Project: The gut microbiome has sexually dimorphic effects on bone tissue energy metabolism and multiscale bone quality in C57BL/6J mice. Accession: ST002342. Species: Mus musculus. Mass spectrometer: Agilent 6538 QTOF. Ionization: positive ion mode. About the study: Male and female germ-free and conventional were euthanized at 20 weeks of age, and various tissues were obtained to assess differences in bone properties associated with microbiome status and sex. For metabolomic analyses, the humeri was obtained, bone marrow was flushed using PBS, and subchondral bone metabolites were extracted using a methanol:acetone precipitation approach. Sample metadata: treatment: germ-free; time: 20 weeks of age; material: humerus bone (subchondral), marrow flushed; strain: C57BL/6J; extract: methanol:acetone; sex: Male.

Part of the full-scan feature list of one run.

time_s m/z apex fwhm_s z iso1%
1350 641.833 2.4e3 18 - -
1350 295.087 2.3e3 20 - -
1350 133.956 2.3e3 15 - -
1350 161.101 2.2e3 8 - -
1352 551.624 2.3e3 26 - -
1352 124.388 2.0e3 8 - -
1353 285.329 4.1e3 56 - -
1353 709.819 2.9e3 37 - -
1353 368.423 2.4e3 8 - -
1354 447.901 3.7e3 27 - -
1354 573.840 2.7e3 19 - -
1354 410.847 2.2e3 12 - -
1354 161.013 2.1e3 23 - -
1356 379.913 3.3e3 53 - -
1356 146.978 2.9e3 31 - -
1356 124.272 2.7e3 12 - -
1357 625.854 3.1e3 29 - -
1357 311.923 2.6e3 30 - -
1357 682.803 1.7e3 8 - -
1359 641.825 2.3e3 29 - -
1359 694.824 2.2e3 11 - -
1359 1032.768 1.8e3 8 - -
1359 104.012 1.7e3 22 - -
1360 489.882 2.7e3 19 - -
1360 666.831 2.2e3 7 - -
1361 213.144 2.2e3 10 - -
1363 289.155 2.5e3 38 - -
1363 217.077 2.5e3 10 - -
1364 122.160 4.0e3 50 - -
1364 515.882 2.9e3 67 - -
1364 227.158 2.9e3 54 - -
1364 254.244 2.1e3 11 - -
1367 913.777 2.2e3 33 - -
1368 490.861 3.0e3 14 - -
1368 845.788 2.6e3 41 - -
1371 447.901 3.7e3 42 - -
1371 583.873 3.2e3 101 - -
1371 389.243 2.6e3 18 - -
1371 116.106 2.5e3 14 - -
1371 786.826 2.3e3 31 - -
1372 761.829 2.3e3 29 - -
1374 855.819 3.0e3 124 - -
1374 693.843 2.6e3 44 - -
1374 546.823 2.4e3 26 - -
1374 802.797 2.3e3 20 - -
1374 349.176 2.2e3 7 - -
1375 124.256 1.8e3 11 - -
1376 682.794 2.8e3 26 - -
1376 734.812 2.2e3 20 - -
1376 991.790 1.9e3 12 - -
1378 284.907 2.8e3 68 - -
1378 818.770 2.7e3 40 - -
1378 886.758 2.4e3 40 - -
1378 124.202 1.9e3 15 - -
1378 331.204 1.9e3 11 - -
1378 124.276 1.8e3 10 - -
1379 898.788 1.8e3 5 - -
1380 750.783 3.0e3 50 - -
1380 530.855 2.8e3 45 - -
1382 162.996 4.1e3 12 - -
1383 124.253 1.7e3 11 - -
1384 139.104 6.4e3 12 - -
1384 184.887 2.9e3 11 - -
1384 354.892 2.8e3 12 - -
1384 295.087 2.7e3 31 - -
1384 368.417 2.5e3 12 - -
1386 124.241 1.9e3 12 - -
1387 666.822 3.1e3 68 - -
1387 447.894 2.5e3 11 - -
1390 268.257 2.8e3 10 - -
1390 625.854 2.4e3 7 - -
1391 422.875 3.5e3 97 - -
1391 990.786 2.1e3 11 - -
1393 192.155 3.2e3 15 - -
1394 744.839 5.2e3 37 - -
1394 762.809 3.0e3 87 - -
1394 922.798 2.9e3 37 - -
1394 1236.722 2.5e3 54 - -
1395 598.842 4.4e3 75 - -
1395 734.812 2.1e3 16 - -
1395 259.108 1.8e3 11 - -
1398 1006.758 2.6e3 27 - -
1398 133.956 2.1e3 11 - -
1398 1074.742 1.9e3 26 - -
1399 1168.732 2.5e3 56 - -
1399 923.805 2.3e3 105 - -
1401 830.796 3.6e3 49 - -
1401 227.037 2.1e3 22 - -
1403 964.773 4.8e3 84 - -
1403 694.824 3.6e3 80 - -
1403 938.769 3.0e3 80 - -
1403 870.783 3.0e3 63 - -
1403 651.855 2.6e3 101 - -
1403 898.785 2.4e3 45 - -
1403 1152.765 1.9e3 11 - -
1405 490.861 3.0e3 38 - -
1405 907.819 1.9e3 7 - -
1406 812.830 3.8e3 80 - -
1406 1246.745 3.3e3 50 - -
1406 1016.790 2.9e3 68 - -
